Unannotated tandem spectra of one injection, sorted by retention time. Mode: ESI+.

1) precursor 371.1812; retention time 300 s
++++ (50-100%):
226.0519, 371.1802
+++ (20-50%):
225.0544
++ (5-20%):
310.9254
+ (0-5%):
196.8604

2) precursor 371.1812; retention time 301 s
++++ (50-100%):
230.0531, 250.1697
+++ (20-50%):
137.9180, 238.7491
++ (5-20%):
166.8571, 171.0378, 235.9400, 290.1307, 321.0138, 325.9148

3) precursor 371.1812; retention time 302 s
++++ (50-100%):
123.4006
+++ (20-50%):
71.4022, 71.7104, 82.0721, 216.8475, 256.6623

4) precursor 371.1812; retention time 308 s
++++ (50-100%):
371.1799
+++ (20-50%):
226.0542
++ (5-20%):
120.8342, 232.2050, 354.2771

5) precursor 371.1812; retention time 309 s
++++ (50-100%):
371.1851
+++ (20-50%):
215.1131
++ (5-20%):
43.9592, 264.0244, 349.0589

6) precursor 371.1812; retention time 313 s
++++ (50-100%):
371.1810
+++ (20-50%):
99.0770, 245.0772
++ (5-20%):
113.9744, 281.0435, 289.0526, 331.2633

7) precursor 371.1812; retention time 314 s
++++ (50-100%):
45.0343, 109.0659, 371.1858
++ (5-20%):
80.1072
+ (0-5%):
109.1121, 343.7281

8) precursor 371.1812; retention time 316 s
++++ (50-100%):
371.1788
+++ (20-50%):
180.0991
++ (5-20%):
191.1021, 253.9486, 309.8010
+ (0-5%):
255.7876

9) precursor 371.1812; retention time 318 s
++++ (50-100%):
371.1798
++ (5-20%):
197.9099, 255.9585, 305.0782

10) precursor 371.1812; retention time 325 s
++++ (50-100%):
197.1343, 203.8744, 235.1174, 371.1784
+++ (20-50%):
243.1176, 347.0048, 359.9731
++ (5-20%):
126.1281, 170.2110, 227.7735

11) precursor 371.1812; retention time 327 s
++++ (50-100%):
371.1797
+++ (20-50%):
88.0344, 177.0526
++ (5-20%):
246.2645

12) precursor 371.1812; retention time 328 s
++++ (50-100%):
371.1788
+++ (20-50%):
86.0306
+ (0-5%):
115.1496, 174.8652

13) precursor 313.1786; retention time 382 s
++++ (50-100%):
57.0696, 93.0692, 105.0697, 133.0634, 143.0842, 159.1160, 197.0970, 211.1144, 223.1127, 227.1424

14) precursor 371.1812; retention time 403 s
++++ (50-100%):
198.0593, 259.0495
+++ (20-50%):
114.0611, 148.0833, 169.0993, 228.0732, 229.0786
++ (5-20%):
238.1541, 275.1602, 371.1778

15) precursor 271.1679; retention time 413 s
++++ (50-100%):
169.0997, 170.1072, 181.1003, 196.1233
+++ (20-50%):
79.0525, 142.0764, 155.0838, 157.0991, 185.1310, 195.1146

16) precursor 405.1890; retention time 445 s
++++ (50-100%):
327.1574, 345.1684
+++ (20-50%):
243.1364, 281.1519, 289.1414, 299.1624, 317.1739
++ (5-20%):
261.1472, 309.1477, 363.1785

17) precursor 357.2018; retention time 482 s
++++ (50-100%):
357.2009
+++ (20-50%):
83.0111, 135.1156, 339.1861
++ (5-20%):
99.0411, 129.1378, 200.1151, 202.1632
+ (0-5%):
157.0992, 311.6915

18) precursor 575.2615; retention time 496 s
++++ (50-100%):
557.2509, 575.2605
+++ (20-50%):
529.2579
++ (5-20%):
511.2443, 539.2419, 558.2543
+ (0-5%):
241.1183, 287.1847, 381.1057

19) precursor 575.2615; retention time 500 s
++++ (50-100%):
557.2513, 575.2614
+++ (20-50%):
529.2554
++ (5-20%):
539.2390, 558.2545
+ (0-5%):
241.1191, 497.2264, 511.2449

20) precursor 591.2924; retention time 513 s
++++ (50-100%):
573.2858, 591.2904
+++ (20-50%):
163.0727, 171.0796, 253.1206, 257.1508, 269.1166, 289.1417, 437.2028, 545.2853

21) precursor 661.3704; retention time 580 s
++++ (50-100%):
121.0994, 275.1666, 285.1861
+++ (20-50%):
133.0990, 165.1621, 269.1914, 271.1688, 357.2189, 371.2026, 523.2812

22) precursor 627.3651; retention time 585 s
++++ (50-100%):
189.0891, 295.1721
+++ (20-50%):
69.0348, 197.0945, 215.1414, 239.1434, 267.1743, 285.1879, 309.1872, 327.1941

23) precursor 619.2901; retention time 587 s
++++ (50-100%):
541.2596, 619.2914
+++ (20-50%):
271.1331, 559.2648, 601.2803
++ (5-20%):
57.0325, 151.0717, 153.0683, 189.0690, 457.1691

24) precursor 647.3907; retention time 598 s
++++ (50-100%):
69.0705, 83.0471, 145.1003, 217.1207, 219.1370, 225.1239, 247.1308, 299.1963, 313.1784, 363.1964

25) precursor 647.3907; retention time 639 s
++++ (50-100%):
95.0849, 123.0795, 131.0837, 225.1256, 253.1615, 267.1703, 285.1865, 313.1775, 329.2136, 613.3407

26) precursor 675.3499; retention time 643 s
++++ (50-100%):
135.1170, 143.0846, 167.0338, 177.1260, 299.1615, 311.1614
+++ (20-50%):
159.1147, 295.1677, 300.1712, 327.1541

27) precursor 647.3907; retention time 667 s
++++ (50-100%):
229.1224, 271.1696, 295.1688, 313.1797
+++ (20-50%):
187.1093, 189.0898, 211.1464, 253.1589, 275.1625, 299.2020

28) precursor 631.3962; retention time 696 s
++++ (50-100%):
231.1407, 271.1736, 299.2032
+++ (20-50%):
107.0515, 175.1147, 189.1297, 211.1509, 243.1770, 271.2065, 281.1932

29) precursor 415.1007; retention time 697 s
++++ (50-100%):
259.0635
+++ (20-50%):
231.0686, 313.0376, 313.0707, 341.0698
++ (5-20%):
245.0836, 297.0775, 301.0745, 315.0524, 369.0622

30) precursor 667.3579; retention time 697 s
++++ (50-100%):
667.3622
++ (5-20%):
353.1753
+ (0-5%):
173.0572, 232.1866, 311.1618, 328.1279, 337.1797, 354.1791, 639.3623, 649.3542

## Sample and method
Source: Sandwithia guyanensis
Acquired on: 6520 Quadrupole Time-of-Flight LC/MS
Preparation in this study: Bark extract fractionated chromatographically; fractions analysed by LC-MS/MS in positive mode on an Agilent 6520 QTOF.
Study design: Untargeted LC-MS/MS profiling of a Sandwithia guyanensis bark extract and its chromatographic fractions. The runs are fractions of one extract, so no group comparison is designed.
Material: bark
Fraction: F13
Study: Sandwithia guyanensis extract and fractions
Tags: Sandwithia, Euphorbiaceae
